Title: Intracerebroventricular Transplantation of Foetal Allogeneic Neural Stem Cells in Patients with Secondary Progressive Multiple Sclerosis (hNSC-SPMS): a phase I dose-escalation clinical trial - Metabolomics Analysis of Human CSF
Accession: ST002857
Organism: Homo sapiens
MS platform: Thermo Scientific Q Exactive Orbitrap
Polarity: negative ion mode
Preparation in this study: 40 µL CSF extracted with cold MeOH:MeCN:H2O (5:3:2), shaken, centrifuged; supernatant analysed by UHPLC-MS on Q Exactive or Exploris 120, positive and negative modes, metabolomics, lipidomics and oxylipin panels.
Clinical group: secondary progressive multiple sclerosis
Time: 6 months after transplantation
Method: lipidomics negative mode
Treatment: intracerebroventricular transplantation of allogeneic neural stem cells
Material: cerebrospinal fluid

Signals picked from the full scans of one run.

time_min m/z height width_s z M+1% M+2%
1.54 139.050 1.0e4 6 - - -
1.54 169.061 8.9e3 6 - - -
1.54 429.301 3.4e4 3 1 31 -
1.54 280.167 1.9e4 3 - - -
1.54 264.135 1.6e4 27 - - -
1.54 180.113 1.6e4 13 - - -
1.54 289.167 1.4e4 10 - - -
1.54 282.183 1.3e4 2 - - -
1.54 263.140 1.2e4 14 - - -
1.54 145.076 1.1e4 18 - - -
1.55 253.156 1.9e4 38 - - -
1.55 281.151 1.5e4 10 - - -
1.55 183.102 1.5e4 26 - - -
1.55 146.024 1.4e4 10 - - -
1.55 238.120 1.2e4 27 - - -
1.56 163.087 6.6e4 56 - - -
1.56 361.045 2.0e4 7 - - -
1.56 237.871 2.0e4 22 - - -
1.56 202.939 1.4e4 11 - - -
1.56 344.039 1.4e4 25 - - -
1.56 195.077 1.2e4 9 - - -
1.56 179.118 1.2e4 6 - - -
1.56 360.048 2.8e4 4 - - -
1.56 129.054 1.4e4 19 - - -
1.56 257.176 1.3e4 25 - - -
1.56 184.009 1.1e4 14 - - -
1.56 311.223 1.1e4 5 - - -
1.56 238.145 1.0e4 6 - - -
1.57 305.023 1.2e4 6 - - -
1.57 240.161 1.1e4 3 - - -
1.57 173.092 8.0e3 5 - - -
1.58 302.006 1.4e4 4 - - -
1.58 242.873 1.2e4 10 - - -
1.59 240.135 1.1e4 11 - - -
1.59 223.133 1.1e4 2 - - -
1.59 208.097 1.1e4 7 - - -
1.59 134.060 8.9e3 9 - - -
1.59 156.056 8.0e3 5 - - -
1.59 376.025 1.3e4 10 - - -
1.59 285.027 1.2e4 3 - - -
1.59 239.871 1.2e4 11 - - -
1.59 178.087 1.0e4 9 - - -
1.60 150.066 7.2e4 43 - - -
1.60 226.007 5.3e4 7 - - -
1.60 204.940 1.4e4 11 - - -
1.60 228.966 1.2e4 8 - - -
1.60 327.193 1.1e4 7 - - -
1.60 168.077 1.1e4 8 - - -
1.60 421.187 8.5e3 6 - - -
1.60 337.001 8.3e3 5 - - -
1.60 206.942 8.2e3 3 - - -
1.60 177.859 8.1e3 3 - - -
1.60 245.129 8.0e3 2 - - -
1.61 249.135 1.5e4 26 - - -
1.61 596.122 1.2e4 5 - - -
1.61 127.050 1.0e4 9 - - -
1.61 198.905 1.0e4 5 - - -
1.61 155.070 8.5e3 4 - - -
1.61 260.141 1.8e4 23 - - -
1.61 227.108 1.2e4 6 - - -
1.61 254.151 1.1e4 10 - - -
1.61 282.183 7.5e3 2 - - -
1.63 168.113 1.0e4 12 - - -
1.63 303.003 1.0e4 5 - - -
1.63 191.019 8.8e3 5 - - -
1.63 226.120 1.2e4 24 - - -
1.63 243.135 1.2e4 8 - - -
1.63 136.039 9.8e3 3 - - -
1.63 231.143 8.3e3 2 - - -
1.63 221.093 7.9e3 4 - - -
1.63 218.093 7.8e3 3 - - -
1.63 276.172 7.8e3 2 - - -
1.64 307.192 7.3e4 6 - - -
1.64 231.114 8.3e3 2 - - -
1.65 223.120 2.1e4 13 - - -
1.65 252.135 1.3e4 18 - - -
1.65 211.170 1.1e4 6 - - -
1.65 134.035 8.7e3 9 - - -
1.65 254.220 8.6e3 3 - - -
1.65 223.082 2.2e4 23 - - -
1.65 249.124 1.4e4 10 - - -
1.65 273.136 9.8e3 3 - - -
1.66 229.144 1.1e4 4 - - -
1.67 247.145 1.2e4 3 - - -
1.67 214.098 9.5e3 5 - - -
1.67 284.030 8.5e3 4 - - -
1.67 175.133 8.2e3 6 - - -
1.68 309.175 3.4e4 5 - - -
1.68 173.024 2.9e4 5 - - -
1.68 431.124 1.2e4 9 - - -
1.68 301.177 9.1e3 4 - - -
1.68 395.069 6.4e4 4 1 39 -
1.68 135.047 6.2e4 6 - - -
1.68 332.052 5.8e4 4 - - -
1.68 159.946 5.8e4 5 - - -
1.68 179.906 4.0e4 6 - - -
1.68 297.583 2.5e4 3 - - -
1.68 312.497 2.0e4 3 - - -
1.68 296.509 1.8e4 3 - - -
1.68 158.859 1.1e4 4 - - -
